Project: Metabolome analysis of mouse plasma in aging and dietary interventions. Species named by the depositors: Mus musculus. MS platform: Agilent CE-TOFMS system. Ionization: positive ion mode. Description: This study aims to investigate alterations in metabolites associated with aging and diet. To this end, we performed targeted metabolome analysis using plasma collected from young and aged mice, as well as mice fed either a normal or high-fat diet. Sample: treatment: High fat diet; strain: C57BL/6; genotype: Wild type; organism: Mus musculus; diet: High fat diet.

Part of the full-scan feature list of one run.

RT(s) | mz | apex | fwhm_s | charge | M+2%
767 | 68.020 | 3.8e3 | 4 | - | -
767 | 66.418 | 5.7e3 | 7 | - | -
767 | 141.069 | 4.8e3 | 5 | - | -
767 | 51.106 | 2.3e3 | 23 | - | -
768 | 67.522 | 2.2e3 | 5 | - | -
769 | 210.137 | 8.5e3 | 5 | - | -
769 | 77.047 | 4.4e3 | 4 | - | -
769 | 66.827 | 3.8e3 | 6 | - | -
770 | 68.023 | 3.9e3 | 5 | - | -
771 | 83.149 | 2.7e3 | 31 | - | -
772 | 107.069 | 3.7e3 | 5 | - | -
773 | 297.245 | 2.5e3 | 9 | - | -
775 | 203.078 | 2.4e3 | 140 | - | -
775 | 162.995 | 3.7e3 | 5 | - | -
776 | 66.747 | 4.1e3 | 7 | - | -
776 | 64.017 | 3.2e3 | 50 | - | -
776 | 67.242 | 2.9e3 | 3 | - | -
777 | 66.258 | 7.6e3 | 7 | - | -
778 | 66.230 | 8.1e3 | 5 | - | -
778 | 64.849 | 2.2e3 | 7 | - | -
781 | 164.984 | 2.8e3 | 45 | - | -
782 | 67.185 | 3.5e3 | 7 | - | -
782 | 165.014 | 2.9e3 | 45 | - | -
783 | 107.072 | 3.3e3 | 7 | - | -
784 | 66.813 | 3.7e3 | 7 | - | -
784 | 267.228 | 2.3e3 | 22 | - | -
785 | 66.540 | 4.9e3 | 9 | - | -
785 | 68.022 | 4.0e3 | 9 | - | -
786 | 66.484 | 5.4e3 | 7 | - | -
786 | 68.018 | 4.0e3 | 13 | - | -
787 | 116.996 | 5.8e3 | 37 | - | -
787 | 162.990 | 4.4e3 | 13 | - | -
787 | 297.239 | 2.7e3 | 5 | - | -
787 | 162.995 | 4.1e3 | 10 | - | -
788 | 93.050 | 3.7e3 | 12 | - | -
789 | 66.728 | 3.9e3 | 5 | - | -
789 | 97.202 | 2.4e3 | 7 | - | -
790 | 66.804 | 3.8e3 | 7 | - | -
790 | 74.136 | 2.2e3 | 9 | - | -
791 | 66.029 | 9.2e3 | 11 | - | -
792 | 64.975 | 2.7e3 | 5 | - | -
792 | 64.881 | 2.2e3 | 7 | - | -
793 | 66.775 | 3.8e3 | 6 | - | -
793 | 107.069 | 3.5e3 | 11 | - | -
793 | 297.245 | 2.4e3 | 10 | - | -
795 | 183.211 | 2.6e3 | 91 | - | -
795 | 64.914 | 2.2e3 | 5 | - | -
795 | 93.053 | 3.3e3 | 15 | - | -
796 | 138.582 | 3.8e3 | 5 | - | -
796 | 87.080 | 2.8e3 | 31 | - | -
798 | 164.985 | 2.3e3 | 5 | - | -
799 | 66.413 | 6.0e3 | 5 | - | -
799 | 64.981 | 2.7e3 | 6 | - | -
799 | 97.216 | 2.5e3 | 4 | - | -
800 | 93.049 | 3.6e3 | 9 | - | -
801 | 425.213 | 6.8e3 | 11 | - | -
801 | 64.816 | 2.2e3 | 6 | - | -
802 | 66.813 | 3.8e3 | 7 | - | -
803 | 385.298 | 2.3e3 | 12 | - | -
803 | 66.733 | 4.0e3 | 3 | - | -
804 | 107.072 | 3.6e3 | 25 | - | -
805 | 153.031 | 6.8e3 | 9 | - | -
805 | 135.027 | 3.5e3 | 79 | - | -
805 | 84.962 | 3.1e3 | 78 | - | -
806 | 66.380 | 6.1e3 | 7 | - | -
807 | 66.324 | 6.8e3 | 5 | - | -
807 | 107.069 | 3.8e3 | 6 | - | -
807 | 97.216 | 2.5e3 | 10 | - | -
807 | 162.991 | 4.7e3 | 13 | - | -
808 | 385.291 | 2.5e3 | 18 | - | -
809 | 83.149 | 2.6e3 | 9 | - | -
809 | 67.200 | 3.1e3 | 4 | - | -
810 | 385.298 | 2.3e3 | 12 | 1 | -
811 | 116.986 | 4.6e3 | 8 | - | -
811 | 267.228 | 2.3e3 | 9 | - | -
812 | 93.049 | 3.5e3 | 7 | - | -
812 | 221.182 | 2.5e3 | 7 | - | -
812 | 297.245 | 2.4e3 | 10 | - | -
813 | 144.140 | 6.4e3 | 5 | - | -
813 | 68.998 | 5.6e3 | 63 | - | -
813 | 153.035 | 6.3e3 | 5 | - | -
813 | 87.083 | 2.6e3 | 6 | - | -
814 | 67.342 | 2.4e3 | 6 | - | -
815 | 66.028 | 8.9e3 | 11 | - | -
815 | 182.038 | 2.5e3 | 5 | - | -
815 | 66.413 | 6.1e3 | 6 | - | -
815 | 68.072 | 2.6e3 | 7 | - | -
816 | 107.069 | 3.6e3 | 7 | - | -
817 | 311.254 | 4.9e3 | 126 | - | -
818 | 130.157 | 4.7e3 | 5 | - | -
818 | 84.077 | 2.2e3 | 15 | - | -
819 | 162.991 | 4.4e3 | 11 | - | -
819 | 93.053 | 3.6e3 | 37 | - | -
820 | 153.035 | 6.2e3 | 5 | - | -
820 | 83.149 | 2.7e3 | 8 | - | -
821 | 153.031 | 6.7e3 | 14 | - | -
821 | 116.996 | 5.2e3 | 5 | - | -
821 | 68.014 | 4.4e3 | 4 | - | -
821 | 66.823 | 3.6e3 | 5 | - | -
822 | 162.995 | 3.8e3 | 7 | - | -
822 | 87.082 | 2.3e3 | 6 | - | -
823 | 197.229 | 2.3e3 | 50 | - | -
823 | 129.033 | 5.3e3 | 25 | - | -
823 | 377.323 | 3.2e3 | 5 | - | -
823 | 64.849 | 2.2e3 | 9 | - | -
824 | 107.072 | 3.6e3 | 16 | - | -
825 | 67.673 | 2.2e3 | 11 | - | -
826 | 425.219 | 7.1e3 | 27 | - | -
826 | 83.150 | 2.5e3 | 3 | - | -
827 | 125.039 | 3.0e3 | 114 | - | -
827 | 68.023 | 4.0e3 | 17 | - | -
828 | 116.996 | 4.6e3 | 11 | - | -
829 | 153.035 | 6.1e3 | 6 | - | -
829 | 67.238 | 2.9e3 | 8 | - | -
830 | 165.014 | 2.5e3 | 16 | - | -
831 | 295.154 | 3.0e3 | 5 | - | -
831 | 67.304 | 2.7e3 | 5 | - | -
831 | 267.228 | 2.5e3 | 4 | - | -
831 | 377.322 | 2.8e3 | 5 | - | -
832 | 66.681 | 4.4e3 | 7 | - | -
832 | 64.016 | 2.9e3 | 4 | - | -
832 | 297.239 | 2.6e3 | 14 | - | -
833 | 66.253 | 7.8e3 | 5 | - | -
833 | 153.031 | 6.6e3 | 11 | - | -
833 | 107.069 | 3.9e3 | 11 | - | -
833 | 67.484 | 2.3e3 | 6 | - | -
833 | 267.234 | 2.2e3 | 16 | - | -
834 | 66.230 | 8.2e3 | 11 | - | -
834 | 66.625 | 4.4e3 | 5 | - | -
834 | 67.408 | 2.5e3 | 4 | - | -
834 | 64.914 | 2.2e3 | 8 | - | -
837 | 97.171 | 6.3e3 | 111 | - | -
837 | 67.205 | 3.1e3 | 4 | - | -
839 | 112.039 | 4.0e3 | 6 | - | -
840 | 64.016 | 3.2e3 | 7 | - | -
840 | 122.064 | 2.2e3 | 5 | - | -
841 | 93.050 | 3.4e3 | 23 | - | -
841 | 162.991 | 4.3e3 | 13 | - | -
841 | 66.898 | 3.3e3 | 9 | - | -
842 | 67.021 | 3.1e3 | 5 | - | -
843 | 69.000 | 5.2e3 | 8 | - | -
843 | 64.019 | 2.8e3 | 7 | - | -
844 | 107.072 | 3.9e3 | 17 | - | -
845 | 66.922 | 3.4e3 | 4 | - | -
845 | 66.234 | 8.4e3 | 5 | - | -
845 | 267.229 | 2.3e3 | 10 | - | -
846 | 66.832 | 3.8e3 | 7 | - | -
847 | 66.314 | 7.0e3 | 12 | - | -
847 | 116.991 | 5.6e3 | 11 | - | -
847 | 165.014 | 2.5e3 | 21 | - | -
847 | 297.239 | 2.6e3 | 9 | - | -
848 | 67.171 | 3.3e3 | 9 | - | -
849 | 68.071 | 2.8e3 | 5 | - | -
849 | 425.213 | 6.3e3 | 10 | - | -
849 | 83.149 | 2.7e3 | 15 | - | -
849 | 67.342 | 2.5e3 | 7 | - | -
850 | 93.053 | 3.0e3 | 6 | - | -
850 | 267.229 | 2.2e3 | 12 | - | -
851 | 116.996 | 5.1e3 | 5 | - | -
851 | 64.018 | 3.8e3 | 45 | - | -
851 | 267.235 | 2.2e3 | 7 | - | -
852 | 68.019 | 3.8e3 | 8 | - | -
853 | 87.080 | 2.7e3 | 6 | - | -
854 | 66.672 | 4.4e3 | 5 | - | -
855 | 153.031 | 6.7e3 | 23 | - | -
855 | 116.991 | 6.1e3 | 5 | - | -
856 | 162.991 | 5.0e3 | 21 | - | -
856 | 101.009 | 2.3e3 | 38 | - | -
857 | 425.219 | 6.6e3 | 24 | - | -
857 | 67.512 | 2.4e3 | 6 | - | -
858 | 64.942 | 2.2e3 | 7 | - | -
859 | 66.964 | 3.2e3 | 6 | - | -
860 | 425.213 | 6.0e3 | 10 | - | -
861 | 66.625 | 4.6e3 | 5 | - | -
861 | 107.072 | 3.9e3 | 26 | - | -
861 | 184.170 | 3.0e3 | 3 | - | -
861 | 66.606 | 4.6e3 | 5 | - | -
861 | 243.187 | 3.6e3 | 8 | - | -
861 | 297.239 | 2.6e3 | 13 | - | -
861 | 64.975 | 2.6e3 | 7 | - | -
863 | 93.053 | 3.7e3 | 16 | - | -
864 | 97.202 | 2.6e3 | 11 | - | -
865 | 67.427 | 2.4e3 | 5 | - | -
866 | 66.324 | 6.7e3 | 6 | - | -
869 | 67.484 | 2.2e3 | 5 | - | -
869 | 116.996 | 5.5e3 | 30 | - | -
870 | 153.035 | 6.3e3 | 7 | - | -
870 | 162.995 | 4.6e3 | 11 | - | -
870 | 165.014 | 2.6e3 | 14 | - | -
871 | 68.021 | 3.8e3 | 3 | - | -
871 | 87.081 | 2.5e3 | 30 | - | -
871 | 67.016 | 3.2e3 | 9 | - | -
873 | 66.936 | 3.2e3 | 5 | - | -
874 | 66.832 | 3.8e3 | 7 | - | -
874 | 93.049 | 3.6e3 | 7 | - | -
874 | 97.202 | 2.5e3 | 11 | - | -
875 | 66.029 | 8.7e3 | 9 | - | -
875 | 425.213 | 6.9e3 | 5 | - | -
875 | 267.228 | 2.4e3 | 21 | - | -
875 | 67.493 | 2.3e3 | 6 | - | -
